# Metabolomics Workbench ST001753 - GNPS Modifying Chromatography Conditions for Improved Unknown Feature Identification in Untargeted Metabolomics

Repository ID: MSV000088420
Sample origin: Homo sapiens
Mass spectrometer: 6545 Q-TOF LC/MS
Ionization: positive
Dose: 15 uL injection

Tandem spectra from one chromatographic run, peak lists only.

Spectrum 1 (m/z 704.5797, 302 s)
#m/z,norm. int.
704.5748,208
185.0758,165
184.0727,999

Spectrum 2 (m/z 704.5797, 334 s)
#m/z,norm. int.
704.5782,251
185.0762,141
184.0729,999

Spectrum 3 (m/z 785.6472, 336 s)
#m/z,norm. int.
785.6481,184
184.0726,999

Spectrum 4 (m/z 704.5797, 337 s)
#m/z,norm. int.
704.5769,197
185.0755,138
184.0727,999

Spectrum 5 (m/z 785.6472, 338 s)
#m/z,norm. int.
785.6487,197
184.0726,999

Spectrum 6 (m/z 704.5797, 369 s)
#m/z,norm. int.
704.5765,202
185.0754,145
184.0730,999

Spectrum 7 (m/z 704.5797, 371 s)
#m/z,norm. int.
704.5760,239
185.0763,136
184.0728,999

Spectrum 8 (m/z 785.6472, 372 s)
#m/z,norm. int.
785.6504,250
185.0751,60
184.0728,999

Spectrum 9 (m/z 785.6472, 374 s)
#m/z,norm. int.
785.6497,210
184.0727,999

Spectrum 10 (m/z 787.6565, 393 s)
#m/z,norm. int.
787.6652,308
185.0760,49
184.0726,999

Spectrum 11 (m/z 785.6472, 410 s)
#m/z,norm. int.
785.6515,240
184.0727,999

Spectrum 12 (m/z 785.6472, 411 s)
#m/z,norm. int.
785.6506,241
184.0726,999

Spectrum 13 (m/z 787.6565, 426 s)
#m/z,norm. int.
787.6633,269
185.0763,61
184.0726,999

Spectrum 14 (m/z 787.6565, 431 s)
#m/z,norm. int.
787.6671,317
185.0754,55
184.0728,999

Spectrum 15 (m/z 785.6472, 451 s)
#m/z,norm. int.
785.6506,244
185.0749,49
184.0729,999

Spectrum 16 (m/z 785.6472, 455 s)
#m/z,norm. int.
785.6484,251
184.0726,999

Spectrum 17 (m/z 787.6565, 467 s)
#m/z,norm. int.
787.6647,315
185.0760,55
184.0727,999

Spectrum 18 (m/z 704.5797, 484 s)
#m/z,norm. int.
704.5771,258
185.0762,157
184.0726,999

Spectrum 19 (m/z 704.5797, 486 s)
#m/z,norm. int.
704.5761,217
185.0757,141
184.0726,999

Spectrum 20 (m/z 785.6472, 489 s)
#m/z,norm. int.
785.6474,206
185.0769,55
184.0726,999

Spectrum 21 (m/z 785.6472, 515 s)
#m/z,norm. int.
785.6483,235
185.0744,43
184.0727,999

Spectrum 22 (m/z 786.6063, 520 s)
#m/z,norm. int.
786.6000,661
184.0725,999

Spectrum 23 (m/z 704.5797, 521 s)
#m/z,norm. int.
704.5777,219
185.0753,160
184.0726,999

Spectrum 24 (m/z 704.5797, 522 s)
#m/z,norm. int.
704.5767,224
185.0760,158
184.0725,999

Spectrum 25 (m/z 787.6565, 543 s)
#m/z,norm. int.
787.6626,315
185.0759,44
184.0726,999

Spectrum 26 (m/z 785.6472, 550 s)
#m/z,norm. int.
785.6511,230
184.0724,999

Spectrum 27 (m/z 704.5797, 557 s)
#m/z,norm. int.
704.5778,218
185.0763,121
184.0727,999

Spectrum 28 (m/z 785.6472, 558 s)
#m/z,norm. int.
785.6493,207
184.0727,999

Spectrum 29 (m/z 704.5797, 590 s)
#m/z,norm. int.
704.5779,157
185.0768,135
184.0727,999

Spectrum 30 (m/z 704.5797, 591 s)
#m/z,norm. int.
704.5748,185
185.0769,191
184.0732,999

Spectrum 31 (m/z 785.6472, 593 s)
#m/z,norm. int.
785.6518,356
184.0723,999

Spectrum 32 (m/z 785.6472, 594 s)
#m/z,norm. int.
785.6530,281
184.0725,999

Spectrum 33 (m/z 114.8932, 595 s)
#m/z,norm. int.
44.0565,834
44.0128,156
40.9621,999

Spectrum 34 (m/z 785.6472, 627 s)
#m/z,norm. int.
785.6514,317
184.0728,999

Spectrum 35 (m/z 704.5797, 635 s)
#m/z,norm. int.
704.5767,183
185.0762,138
184.0724,999

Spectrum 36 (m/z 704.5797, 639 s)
#m/z,norm. int.
704.5756,234
185.0753,151
184.0726,999

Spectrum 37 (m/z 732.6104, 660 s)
#m/z,norm. int.
732.6092,224
185.0760,158
184.0730,999

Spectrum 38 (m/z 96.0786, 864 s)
#m/z,norm. int.
69.0537,150
58.1000,44
58.0667,999
42.0328,141

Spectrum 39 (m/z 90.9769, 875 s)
#m/z,norm. int.
65.0629,42
65.0391,999
46.9878,354

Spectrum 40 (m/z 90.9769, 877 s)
#m/z,norm. int.
73.0255,291
65.0381,707
46.9872,999
